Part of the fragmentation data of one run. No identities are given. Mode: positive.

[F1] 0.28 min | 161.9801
(133.0345, 3)
(138.9638, 6)
(156.9748, 100)
(157.9756, 5)

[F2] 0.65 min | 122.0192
(72.9375, 4)
(78.9972, 3)
(90.9477, 2)
(95.0491, 2)
(97.0077, 22)
(99.0033, 4)
(104.0086, 2)
(105.0700, 45)
(116.9660, 3)
(122.0193, 100)

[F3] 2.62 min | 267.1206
(62.0074, 3)
(99.9414, 3)
(249.1104, 4)
(267.1203, 100)

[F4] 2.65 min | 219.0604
(74.8816, 3)
(83.0857, 7)
(116.0701, 3)
(161.0598, 7)
(172.7874, 3)
(172.9515, 5)
(173.0604, 5)
(175.0738, 11)
(182.1536, 5)
(201.0498, 7)
(209.0766, 9)
(219.0607, 100)

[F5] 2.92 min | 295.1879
(121.0281, 12)
(179.0689, 5)
(252.1967, 6)
(253.0863, 41)
(254.0885, 4)
(267.1002, 5)
(295.1884, 100)

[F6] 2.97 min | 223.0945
(61.0309, 6)
(87.8923, 5)
(107.0489, 8)
(132.0811, 12)
(150.8959, 7)
(163.1115, 7)
(223.0944, 100)

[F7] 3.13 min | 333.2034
(62.9010, 7)
(84.0810, 6)
(127.9727, 7)
(175.2105, 7)
(253.0870, 13)
(333.2042, 100)

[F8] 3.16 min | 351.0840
(311.0896, 8)
(351.0849, 100)

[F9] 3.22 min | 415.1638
(227.0590, 28)
(245.0697, 100)
(246.0732, 4)
(263.0804, 55)
(415.1639, 32)

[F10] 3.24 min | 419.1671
(59.0648, 6)
(123.0421, 7)
(126.9830, 7)
(137.0562, 6)
(158.1913, 6)
(344.7470, 6)
(344.9291, 6)
(349.8444, 7)
(401.1566, 39)
(419.1650, 100)

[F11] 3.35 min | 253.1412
(97.0650, 13)
(107.0492, 7)
(121.0648, 6)
(121.8596, 4)
(150.0395, 4)
(159.0799, 5)
(207.0798, 6)
(225.0919, 9)
(253.1415, 100)

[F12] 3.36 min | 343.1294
(64.0403, 16)
(132.8327, 19)
(163.1122, 22)
(236.0542, 18)
(248.2635, 21)
(298.1774, 100)
(299.1804, 36)
(325.0753, 30)
(325.1160, 65)

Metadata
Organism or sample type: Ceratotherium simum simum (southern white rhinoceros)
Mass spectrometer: Q Exactive
Sex: female
Method: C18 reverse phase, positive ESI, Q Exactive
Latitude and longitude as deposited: 32.88 N, 117.23 W
Material: feces
Health: healthy
Extract: methanol-water (1:1)
Setting: zoo
Title: SD Zoo - Rhino fecal samples 2019
Keywords: Rhino, fecal
Accession: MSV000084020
